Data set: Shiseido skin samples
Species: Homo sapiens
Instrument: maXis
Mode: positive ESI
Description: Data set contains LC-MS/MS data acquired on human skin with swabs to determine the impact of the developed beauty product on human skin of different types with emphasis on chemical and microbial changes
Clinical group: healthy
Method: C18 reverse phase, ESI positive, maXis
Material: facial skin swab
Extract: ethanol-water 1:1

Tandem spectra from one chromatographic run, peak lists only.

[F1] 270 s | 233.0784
<peaks>
195.909 / 112
199.168 / 145
215.001 / 142
217.946 / 162
219.935 / 101
227.963 / 152
233.078 / 999
</peaks>

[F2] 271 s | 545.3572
<peaks>
87.079 / 203
89.058 / 271
103.075 / 999
117.091 / 663
133.086 / 707
143.082 / 189
147.102 / 526
175.133 / 174
177.118 / 232
209.140 / 220
224.132 / 324
239.151 / 175
244.163 / 194
543.321 / 432
</peaks>

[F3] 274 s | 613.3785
<peaks>
103.074 / 859
117.091 / 999
127.058 / 328
133.084 / 615
143.089 / 276
143.109 / 296
147.099 / 927
177.111 / 524
244.149 / 260
280.197 / 246
305.110 / 251
477.253 / 316
599.848 / 307
611.276 / 258
</peaks>

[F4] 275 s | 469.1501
<peaks>
89.060 / 55
133.085 / 69
139.052 / 33
160.091 / 38
165.056 / 45
177.111 / 47
233.078 / 73
250.141 / 50
267.154 / 44
277.069 / 39
279.152 / 50
466.268 / 45
467.273 / 48
469.145 / 999
</peaks>

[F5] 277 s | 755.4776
<peaks>
89.057 / 36
155.084 / 28
202.122 / 35
305.847 / 32
382.215 / 29
438.781 / 41
445.303 / 31
522.610 / 34
578.147 / 34
611.957 / 30
751.542 / 34
752.513 / 36
753.967 / 52
755.477 / 999
</peaks>

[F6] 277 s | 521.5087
<peaks>
89.059 / 314
103.077 / 755
145.081 / 253
147.103 / 343
169.095 / 240
177.112 / 849
311.207 / 311
370.249 / 240
384.883 / 264
498.997 / 361
507.498 / 999
508.005 / 271
519.291 / 318
519.339 / 390
</peaks>

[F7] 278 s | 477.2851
<peaks>
103.075 / 142
117.091 / 289
147.100 / 102
177.110 / 74
187.114 / 81
205.142 / 80
209.130 / 96
265.108 / 70
385.216 / 75
474.264 / 77
474.776 / 127
475.268 / 153
475.307 / 150
477.283 / 999
</peaks>

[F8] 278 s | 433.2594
<peaks>
103.074 / 87
117.089 / 90
123.077 / 59
177.114 / 81
187.118 / 60
227.128 / 71
231.137 / 61
253.147 / 64
275.152 / 57
279.185 / 58
373.223 / 65
430.748 / 57
431.251 / 96
433.256 / 999
</peaks>

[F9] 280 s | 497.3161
<peaks>
103.075 / 999
117.091 / 450
118.096 / 159
133.085 / 240
147.103 / 336
161.119 / 148
177.111 / 230
191.121 / 125
209.136 / 201
253.155 / 99
279.179 / 115
491.288 / 117
493.297 / 109
497.310 / 256
</peaks>

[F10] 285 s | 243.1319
<peaks>
76.038 / 222
176.903 / 274
212.094 / 222
212.976 / 281
222.744 / 324
222.767 / 281
225.126 / 239
226.118 / 250
232.129 / 390
234.127 / 999
235.137 / 293
236.963 / 335
237.921 / 234
243.132 / 579
</peaks>

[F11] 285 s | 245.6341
<peaks>
117.004 / 203
203.998 / 189
206.025 / 147
214.112 / 201
214.984 / 145
220.968 / 164
222.012 / 278
223.117 / 238
224.002 / 145
226.125 / 155
232.127 / 290
234.129 / 999
235.121 / 228
240.024 / 249
</peaks>

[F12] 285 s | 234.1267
<peaks>
134.941 / 664
176.952 / 633
180.945 / 602
188.968 / 763
193.947 / 747
198.093 / 877
205.998 / 702
215.990 / 885
218.005 / 946
223.757 / 725
226.008 / 885
226.987 / 984
232.151 / 832
234.130 / 999
</peaks>

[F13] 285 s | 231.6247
<peaks>
98.102 / 547
148.062 / 616
186.962 / 383
196.103 / 478
203.999 / 465
205.925 / 930
221.978 / 371
222.013 / 999
222.819 / 251
222.980 / 295
223.014 / 201
223.120 / 609
227.971 / 704
</peaks>

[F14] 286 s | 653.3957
<peaks>
101.063 / 52
103.076 / 203
117.092 / 78
147.100 / 90
161.118 / 57
177.113 / 100
223.154 / 57
283.874 / 57
378.253 / 50
642.752 / 58
650.384 / 78
650.910 / 207
651.415 / 197
653.391 / 999
</peaks>

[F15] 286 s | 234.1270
<peaks>
83.085 / 709
88.075 / 658
95.083 / 442
195.085 / 709
214.111 / 832
217.113 / 680
223.927 / 999
</peaks>

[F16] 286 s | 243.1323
<peaks>
159.009 / 999
167.107 / 845
185.904 / 881
189.090 / 200
207.975 / 327
217.918 / 391
218.785 / 581
220.054 / 182
222.011 / 817
234.122 / 890
237.976 / 154
</peaks>

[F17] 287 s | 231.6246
<peaks>
105.053 / 179
175.074 / 603
191.145 / 811
197.153 / 500
197.832 / 254
209.048 / 613
209.954 / 895
210.030 / 999
213.050 / 622
223.122 / 942
229.994 / 698
</peaks>

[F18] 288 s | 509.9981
<peaks>
101.059 / 242
117.093 / 362
221.129 / 225
245.136 / 255
305.176 / 227
309.047 / 231
315.224 / 222
332.134 / 229
338.120 / 233
412.788 / 227
498.493 / 449
507.502 / 999
508.004 / 462
508.308 / 388
</peaks>

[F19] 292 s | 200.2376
<peaks>
157.099 / 68
166.140 / 109
200.240 / 999
</peaks>

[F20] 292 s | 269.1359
<peaks>
136.019 / 155
209.193 / 111
209.859 / 73
210.106 / 146
210.195 / 58
213.918 / 213
214.926 / 226
234.963 / 204
250.080 / 146
250.944 / 49
251.946 / 109
267.145 / 280
269.139 / 999
</peaks>

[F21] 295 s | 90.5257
<peaks>
77.015 / 464
81.014 / 478
88.021 / 999
</peaks>

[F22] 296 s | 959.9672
<peaks>
129.070 / 136
177.109 / 135
221.157 / 130
243.139 / 132
464.320 / 130
579.085 / 134
610.747 / 122
812.612 / 114
816.682 / 111
834.712 / 114
893.653 / 119
916.875 / 139
920.445 / 114
959.963 / 999
</peaks>

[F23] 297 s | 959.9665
<peaks>
163.078 / 189
174.098 / 172
242.157 / 172
409.722 / 222
701.963 / 172
728.036 / 165
878.635 / 169
889.737 / 220
890.008 / 218
901.999 / 216
918.856 / 205
950.516 / 180
955.573 / 200
959.963 / 999
</peaks>

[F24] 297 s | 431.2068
<peaks>
95.086 / 81
103.074 / 116
103.099 / 90
125.097 / 82
133.066 / 921
133.090 / 155
156.077 / 94
297.134 / 999
298.139 / 228
311.150 / 96
317.172 / 106
317.194 / 103
366.178 / 88
379.290 / 128
</peaks>

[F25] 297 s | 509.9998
<peaks>
89.061 / 166
103.079 / 283
117.092 / 260
125.102 / 149
133.085 / 388
191.135 / 146
294.190 / 134
321.929 / 162
451.505 / 144
495.042 / 135
498.482 / 333
506.969 / 230
507.302 / 214
507.494 / 999
</peaks>

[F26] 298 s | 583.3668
<peaks>
103.076 / 683
117.087 / 418
133.086 / 999
135.080 / 492
173.000 / 445
225.162 / 390
335.845 / 464
445.820 / 394
446.297 / 453
468.847 / 449
536.310 / 422
580.042 / 422
580.342 / 449
581.309 / 402
</peaks>

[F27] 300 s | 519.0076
<peaks>
79.053 / 211
133.087 / 252
205.116 / 211
295.049 / 221
330.980 / 341
339.970 / 209
386.473 / 254
395.487 / 246
454.929 / 215
481.282 / 205
498.499 / 759
507.489 / 999
516.504 / 327
517.321 / 779
</peaks>

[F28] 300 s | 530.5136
<peaks>
117.088 / 902
119.001 / 599
125.096 / 587
147.105 / 914
159.118 / 648
207.054 / 684
329.158 / 745
361.807 / 708
473.271 / 763
497.413 / 739
498.491 / 999
507.502 / 666
511.414 / 666
528.832 / 648
</peaks>

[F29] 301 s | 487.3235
<peaks>
103.076 / 375
147.105 / 232
148.103 / 147
161.118 / 102
177.108 / 157
231.140 / 116
235.899 / 107
263.187 / 95
300.151 / 150
342.202 / 99
350.878 / 95
465.272 / 164
484.960 / 95
487.325 / 999
</peaks>

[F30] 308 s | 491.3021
<peaks>
117.092 / 199
133.089 / 130
147.105 / 98
151.084 / 100
177.115 / 111
187.116 / 101
260.156 / 126
266.055 / 99
305.171 / 117
411.157 / 101
481.035 / 99
488.791 / 126
489.270 / 107
491.300 / 999
</peaks>

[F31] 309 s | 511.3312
<peaks>
103.077 / 935
117.090 / 678
143.105 / 458
147.108 / 999
173.114 / 469
177.122 / 602
198.086 / 447
252.158 / 481
282.171 / 462
291.888 / 465
332.341 / 477
342.928 / 481
387.205 / 507
507.495 / 942
</peaks>

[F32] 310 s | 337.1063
<peaks>
133.085 / 234
209.047 / 189
215.182 / 192
217.152 / 217
221.049 / 183
245.918 / 271
263.998 / 299
277.234 / 344
287.152 / 189
316.127 / 150
316.985 / 240
319.399 / 296
335.220 / 804
337.102 / 999
</peaks>

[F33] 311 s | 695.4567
<peaks>
103.076 / 51
117.093 / 103
133.089 / 88
147.100 / 88
161.116 / 106
337.190 / 44
437.192 / 173
438.198 / 80
558.657 / 74
588.282 / 44
683.426 / 56
693.411 / 101
693.952 / 153
695.455 / 999
</peaks>

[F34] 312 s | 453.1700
<peaks>
117.093 / 122
133.082 / 74
165.126 / 89
179.134 / 73
190.951 / 93
191.136 / 76
335.171 / 78
369.069 / 108
437.184 / 94
438.297 / 96
449.940 / 69
451.276 / 92
451.308 / 74
453.168 / 999
</peaks>

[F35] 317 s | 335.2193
<peaks>
98.134 / 190
121.103 / 141
147.012 / 102
149.095 / 119
152.953 / 99
159.073 / 172
235.132 / 101
254.873 / 111
263.053 / 76
272.015 / 126
282.156 / 127
286.075 / 108
328.157 / 85
335.220 / 999
</peaks>

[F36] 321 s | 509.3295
<peaks>
103.075 / 999
117.094 / 721
133.088 / 895
145.138 / 405
147.100 / 521
161.127 / 474
177.112 / 854
259.172 / 405
325.221 / 401
359.877 / 468
377.460 / 398
498.484 / 579
507.288 / 544
507.495 / 832
</peaks>

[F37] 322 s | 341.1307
<peaks>
105.031 / 33
109.102 / 35
136.923 / 92
172.941 / 79
190.955 / 200
226.161 / 33
284.128 / 32
305.106 / 107
308.292 / 48
309.293 / 37
323.119 / 91
339.107 / 43
339.288 / 41
341.131 / 999
</peaks>

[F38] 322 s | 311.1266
<peaks>
101.057 / 109
111.115 / 98
127.109 / 79
142.935 / 77
173.114 / 46
179.047 / 84
185.114 / 54
199.086 / 67
211.064 / 67
248.219 / 57
253.120 / 45
311.126 / 999
</peaks>

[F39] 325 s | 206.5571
<peaks>
105.033 / 999
106.036 / 79
125.081 / 25
135.111 / 25
147.983 / 26
152.954 / 24
160.993 / 170
162.988 / 24
179.002 / 248
187.105 / 31
195.049 / 121
197.013 / 240
198.015 / 34
204.057 / 99
</peaks>

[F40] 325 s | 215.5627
<peaks>
105.035 / 606
160.991 / 266
161.989 / 94
179.007 / 228
195.053 / 999
197.009 / 507
203.843 / 58
204.056 / 145
204.210 / 157
</peaks>

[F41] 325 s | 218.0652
<peaks>
105.034 / 999
105.100 / 34
106.035 / 85
107.047 / 32
146.011 / 29
160.991 / 195
161.993 / 28
166.978 / 30
179.002 / 152
195.050 / 171
197.012 / 258
204.054 / 51
215.024 / 551
216.031 / 44
</peaks>

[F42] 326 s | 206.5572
<peaks>
105.033 / 999
106.911 / 44
131.996 / 69
137.014 / 122
160.991 / 141
165.159 / 136
173.022 / 103
184.171 / 91
195.152 / 156
197.018 / 181
</peaks>

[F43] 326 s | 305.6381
<peaks>
82.075 / 691
96.092 / 657
105.045 / 563
138.057 / 537
165.088 / 557
183.101 / 530
183.123 / 516
183.176 / 999
197.017 / 523
211.060 / 537
243.066 / 429
254.025 / 490
280.158 / 778
283.028 / 577
</peaks>

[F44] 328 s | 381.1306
<peaks>
111.083 / 70
116.074 / 77
121.100 / 76
190.953 / 187
291.243 / 68
304.975 / 79
305.112 / 65
321.895 / 90
341.128 / 87
343.124 / 117
344.121 / 64
359.146 / 113
364.145 / 120
381.132 / 999
</peaks>

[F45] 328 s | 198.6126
<peaks>
95.085 / 348
97.101 / 311
131.997 / 257
161.089 / 95
168.024 / 299
173.025 / 423
174.967 / 307
183.184 / 315
187.093 / 54
191.043 / 999
</peaks>

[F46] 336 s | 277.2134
<peaks>
87.042 / 119
121.097 / 80
135.122 / 348
149.135 / 181
151.073 / 224
179.106 / 154
184.072 / 147
212.913 / 184
216.978 / 181
232.092 / 194
252.938 / 159
266.959 / 246
275.168 / 179
277.215 / 999
</peaks>

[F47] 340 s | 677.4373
<peaks>
103.076 / 420
117.091 / 999
133.092 / 248
147.100 / 205
175.131 / 184
176.140 / 189
184.072 / 202
235.154 / 220
279.185 / 217
303.144 / 181
309.199 / 175
593.001 / 161
604.191 / 159
675.381 / 373
</peaks>

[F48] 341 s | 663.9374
<peaks>
101.058 / 618
103.076 / 687
117.094 / 915
161.149 / 816
234.927 / 564
295.200 / 574
299.200 / 564
304.194 / 579
451.840 / 559
481.283 / 603
529.229 / 593
563.337 / 999
642.974 / 593
643.434 / 564
</peaks>

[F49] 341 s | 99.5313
<peaks>
88.023 / 999
91.910 / 155
97.030 / 387
</peaks>

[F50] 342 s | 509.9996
<peaks>
137.096 / 160
167.107 / 158
201.156 / 187
225.110 / 195
284.183 / 190
309.095 / 160
451.757 / 187
458.370 / 163
498.489 / 347
498.536 / 214
507.343 / 195
507.501 / 999
507.996 / 352
510.002 / 162
</peaks>

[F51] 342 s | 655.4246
<peaks>
117.094 / 850
131.112 / 553
147.102 / 971
161.121 / 780
176.124 / 609
177.115 / 516
187.162 / 497
227.151 / 492
249.163 / 525
389.205 / 460
421.252 / 502
481.249 / 483
505.296 / 776
653.385 / 999
</peaks>

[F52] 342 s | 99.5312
<peaks>
79.022 / 39
88.024 / 999
</peaks>

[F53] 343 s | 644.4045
<peaks>
103.076 / 83
117.092 / 99
161.118 / 121
175.132 / 103
205.144 / 91
258.191 / 74
346.094 / 70
413.219 / 69
479.247 / 84
489.316 / 68
641.393 / 213
641.912 / 242
642.417 / 227
644.401 / 999
</peaks>

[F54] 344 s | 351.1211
<peaks>
90.980 / 74
99.044 / 75
101.062 / 89
163.076 / 62
167.104 / 69
209.087 / 98
293.156 / 89
315.188 / 63
324.389 / 72
329.883 / 78
331.206 / 96
331.895 / 105
336.272 / 65
351.121 / 999
</peaks>

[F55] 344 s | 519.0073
<peaks>
89.062 / 395
117.091 / 470
133.089 / 570
133.103 / 300
137.094 / 300
191.154 / 306
317.010 / 292
321.926 / 690
498.494 / 999
507.496 / 779
510.005 / 312
516.603 / 295
517.315 / 567
517.369 / 435
</peaks>

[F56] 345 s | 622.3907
<peaks>
103.075 / 177
117.090 / 75
149.119 / 57
193.126 / 60
399.849 / 65
436.144 / 61
580.668 / 74
581.953 / 68
587.267 / 59
619.385 / 66
619.879 / 75
619.912 / 161
620.410 / 208
622.391 / 999
</peaks>

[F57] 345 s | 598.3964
<peaks>
103.076 / 745
117.091 / 999
117.116 / 466
136.079 / 504
161.118 / 575
191.130 / 545
203.059 / 483
228.028 / 441
265.180 / 441
383.246 / 470
541.771 / 591
595.335 / 450
596.276 / 466
598.394 / 591
</peaks>

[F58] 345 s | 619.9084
<peaks>
103.076 / 558
117.088 / 545
147.086 / 536
151.098 / 454
161.120 / 700
221.139 / 558
359.223 / 571
467.312 / 562
534.675 / 597
540.000 / 575
593.367 / 510
617.379 / 467
617.432 / 592
618.364 / 999
</peaks>

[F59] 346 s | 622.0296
<peaks>
131.112 / 106
133.087 / 97
187.111 / 187
289.938 / 108
406.491 / 118
414.300 / 92
444.220 / 87
537.131 / 92
619.342 / 98
619.380 / 140
619.912 / 141
620.329 / 93
620.400 / 160
622.026 / 999
</peaks>

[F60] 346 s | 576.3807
<peaks>
103.074 / 467
117.089 / 790
131.122 / 275
161.116 / 999
192.130 / 304
239.154 / 272
277.176 / 275
313.270 / 525
365.101 / 294
537.285 / 367
574.015 / 520
574.341 / 537
574.410 / 355
576.376 / 522
</peaks>

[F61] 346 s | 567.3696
<peaks>
103.075 / 826
117.091 / 999
162.118 / 450
165.111 / 468
175.124 / 604
205.141 / 402
221.139 / 501
231.167 / 464
240.140 / 453
245.155 / 380
334.699 / 446
522.251 / 505
565.320 / 468
565.405 / 394
</peaks>

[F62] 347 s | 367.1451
<peaks>
167.040 / 144
220.938 / 117
225.152 / 390
241.149 / 327
255.051 / 122
277.170 / 119
279.196 / 124
287.186 / 860
305.186 / 255
323.206 / 279
349.140 / 430
365.134 / 195
365.243 / 612
367.148 / 999
</peaks>

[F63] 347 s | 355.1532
<peaks>
97.065 / 60
142.938 / 106
185.047 / 52
244.085 / 63
263.087 / 72
275.192 / 64
278.075 / 63
286.869 / 64
300.890 / 84
331.216 / 91
349.759 / 63
353.197 / 52
353.270 / 64
355.151 / 999
</peaks>

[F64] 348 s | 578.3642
<peaks>
133.082 / 75
177.120 / 73
205.142 / 107
213.175 / 77
261.146 / 77
305.135 / 92
307.114 / 99
353.238 / 74
361.188 / 71
435.266 / 70
455.279 / 79
561.434 / 74
575.312 / 74
578.361 / 999
</peaks>

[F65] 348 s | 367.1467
<peaks>
241.146 / 115
243.158 / 164
261.172 / 110
269.179 / 90
279.186 / 133
287.192 / 539
303.182 / 110
305.199 / 237
335.162 / 95
349.147 / 110
365.134 / 119
365.171 / 95
365.233 / 106
367.145 / 999
</peaks>

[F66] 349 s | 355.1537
<peaks>
113.063 / 29
123.013 / 40
142.939 / 52
160.946 / 38
172.076 / 38
175.117 / 44
246.136 / 60
248.798 / 54
248.936 / 7
318.142 / 57
336.187 / 41
348.995 / 35
353.214 / 110
355.153 / 999
</peaks>

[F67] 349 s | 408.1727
<peaks>
81.071 / 280
116.996 / 312
205.032 / 309
219.086 / 256
223.097 / 250
287.186 / 461
288.186 / 280
367.142 / 999
367.752 / 262
385.157 / 856
390.343 / 270
403.173 / 285
405.906 / 497
406.256 / 285
</peaks>

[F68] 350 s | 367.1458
<peaks>
149.995 / 121
214.093 / 139
261.174 / 221
269.179 / 118
279.186 / 113
287.190 / 411
288.197 / 91
305.202 / 233
309.190 / 94
313.205 / 128
325.144 / 117
365.140 / 215
365.238 / 105
367.148 / 999
</peaks>

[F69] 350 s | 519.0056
<peaks>
85.072 / 159
89.062 / 165
101.062 / 199
117.092 / 158
173.117 / 151
287.099 / 167
407.379 / 153
498.492 / 460
507.500 / 999
511.300 / 158
516.508 / 232
517.279 / 161
517.315 / 460
517.392 / 199
</peaks>

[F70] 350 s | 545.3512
<peaks>
89.058 / 316
95.088 / 354
131.107 / 999
133.082 / 342
175.133 / 477
189.051 / 309
256.856 / 329
354.175 / 316
414.255 / 316
494.367 / 329
499.432 / 358
507.503 / 503
509.989 / 297
543.326 / 728
</peaks>

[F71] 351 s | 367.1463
<peaks>
99.034 / 371
123.116 / 515
143.108 / 375
167.107 / 457
201.168 / 470
230.932 / 425
261.179 / 420
263.082 / 375
279.884 / 380
305.204 / 850
349.137 / 425
365.141 / 814
365.227 / 660
367.145 / 999
</peaks>

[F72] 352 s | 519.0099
<peaks>
103.073 / 641
113.099 / 436
145.083 / 361
267.173 / 365
418.713 / 372
421.351 / 421
459.932 / 393
467.721 / 386
486.279 / 369
498.488 / 999
498.956 / 443
507.499 / 981
516.995 / 584
517.318 / 708
</peaks>

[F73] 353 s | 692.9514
<peaks>
103.075 / 999
167.084 / 489
172.104 / 489
233.155 / 537
433.155 / 584
480.307 / 489
505.828 / 510
518.783 / 478
580.707 / 526
583.002 / 574
591.351 / 489
619.327 / 611
690.473 / 696
691.428 / 845
</peaks>

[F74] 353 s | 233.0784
<peaks>
174.104 / 124
187.405 / 163
233.076 / 999
</peaks>

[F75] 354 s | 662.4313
<peaks>
89.064 / 538
103.076 / 578
117.092 / 999
133.087 / 498
161.121 / 786
175.132 / 554
229.149 / 702
365.130 / 626
366.142 / 481
366.203 / 465
483.308 / 541
522.329 / 678
625.602 / 470
629.400 / 561
</peaks>

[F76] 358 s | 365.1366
<peaks>
109.099 / 164
151.097 / 226
199.065 / 138
233.136 / 192
245.049 / 145
267.236 / 279
268.235 / 102
300.161 / 215
311.181 / 138
321.120 / 160
332.172 / 224
335.694 / 187
363.225 / 187
365.141 / 999
</peaks>

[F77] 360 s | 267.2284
<peaks>
99.080 / 926
117.099 / 999
133.125 / 861
135.107 / 651
209.885 / 972
226.945 / 724
227.132 / 660
242.920 / 861
</peaks>

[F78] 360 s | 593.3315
<peaks>
87.080 / 164
117.090 / 472
161.120 / 256
165.132 / 180
207.146 / 193
244.162 / 200
267.233 / 323
303.179 / 195
345.198 / 157
371.174 / 185
577.386 / 181
591.335 / 317
591.384 / 347
593.333 / 999
</peaks>

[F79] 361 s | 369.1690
<peaks>
142.936 / 182
144.944 / 63
224.164 / 43
275.258 / 44
308.277 / 42
317.045 / 51
324.774 / 55
335.198 / 50
350.170 / 38
353.194 / 58
355.215 / 46
367.193 / 77
367.262 / 54
369.169 / 999
</peaks>

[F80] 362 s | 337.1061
<peaks>
189.127 / 67
207.141 / 117
245.061 / 61
278.898 / 61
306.670 / 60
317.228 / 49
321.187 / 62
335.057 / 62
335.216 / 112
335.263 / 46
337.103 / 999
</peaks>

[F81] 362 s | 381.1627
<peaks>
120.092 / 131
225.154 / 310
243.125 / 144
243.165 / 276
261.175 / 373
301.202 / 378
302.216 / 157
305.667 / 146
319.214 / 446
320.214 / 206
337.224 / 177
363.159 / 125
370.870 / 136
381.163 / 999
</peaks>

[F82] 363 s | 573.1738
<peaks>
101.098 / 304
103.074 / 417
131.102 / 477
169.190 / 304
172.110 / 312
175.135 / 673
191.107 / 254
304.691 / 350
365.140 / 477
369.260 / 254
406.213 / 279
440.820 / 268
557.689 / 320
573.167 / 999
</peaks>

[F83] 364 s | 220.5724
<peaks>
105.034 / 999
159.970 / 93
160.991 / 300
161.095 / 138
162.099 / 103
163.074 / 154
178.999 / 246
197.012 / 530
209.064 / 87
209.076 / 91
213.998 / 106
215.024 / 817
218.045 / 111
219.016 / 83
</peaks>

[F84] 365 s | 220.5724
<peaks>
105.034 / 999
106.038 / 63
106.045 / 83
160.988 / 62
161.993 / 66
163.076 / 203
175.005 / 76
178.999 / 195
191.057 / 85
197.012 / 221
209.064 / 296
215.023 / 596
218.069 / 100
219.011 / 70
</peaks>

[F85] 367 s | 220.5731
<peaks>
105.035 / 999
150.005 / 244
160.999 / 145
163.077 / 231
168.015 / 110
179.004 / 117
180.004 / 139
197.013 / 231
209.063 / 178
215.023 / 722
217.021 / 99
218.079 / 202
</peaks>

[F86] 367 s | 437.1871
<peaks>
225.154 / 83
243.167 / 136
261.170 / 220
287.188 / 205
305.199 / 198
313.205 / 105
331.223 / 158
341.269 / 304
375.243 / 517
376.246 / 130
419.181 / 100
421.201 / 110
421.230 / 111
437.188 / 999
</peaks>

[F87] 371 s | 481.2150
<peaks>
189.043 / 35
225.151 / 64
243.163 / 22
259.154 / 33
261.176 / 53
287.187 / 58
331.216 / 59
349.217 / 23
375.243 / 66
401.259 / 114
402.253 / 30
419.268 / 101
420.266 / 41
481.214 / 999
</peaks>

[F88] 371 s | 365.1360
<peaks>
86.103 / 244
193.120 / 130
195.122 / 397
196.132 / 302
203.170 / 130
223.099 / 221
246.102 / 143
257.235 / 228
290.114 / 184
324.396 / 244
340.858 / 143
345.212 / 232
347.259 / 174
365.131 / 999
</peaks>

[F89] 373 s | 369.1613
<peaks>
125.018 / 512
125.129 / 525
136.923 / 587
169.126 / 705
188.114 / 837
190.957 / 999
199.148 / 562
228.905 / 605
239.059 / 568
243.112 / 705
251.161 / 543
256.839 / 562
321.113 / 618
323.100 / 712
</peaks>

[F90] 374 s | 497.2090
<peaks>
210.959 / 171
221.143 / 88
236.937 / 101
239.096 / 143
254.949 / 184
275.115 / 309
290.966 / 108
293.125 / 530
323.087 / 203
385.082 / 257
403.102 / 134
479.196 / 103
480.053 / 84
497.208 / 999
</peaks>

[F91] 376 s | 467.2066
<peaks>
85.100 / 106
213.104 / 101
227.205 / 245
230.143 / 107
291.235 / 96
296.693 / 105
327.878 / 95
347.134 / 103
355.079 / 312
385.301 / 117
424.206 / 97
425.185 / 139
451.363 / 174
467.203 / 999
</peaks>
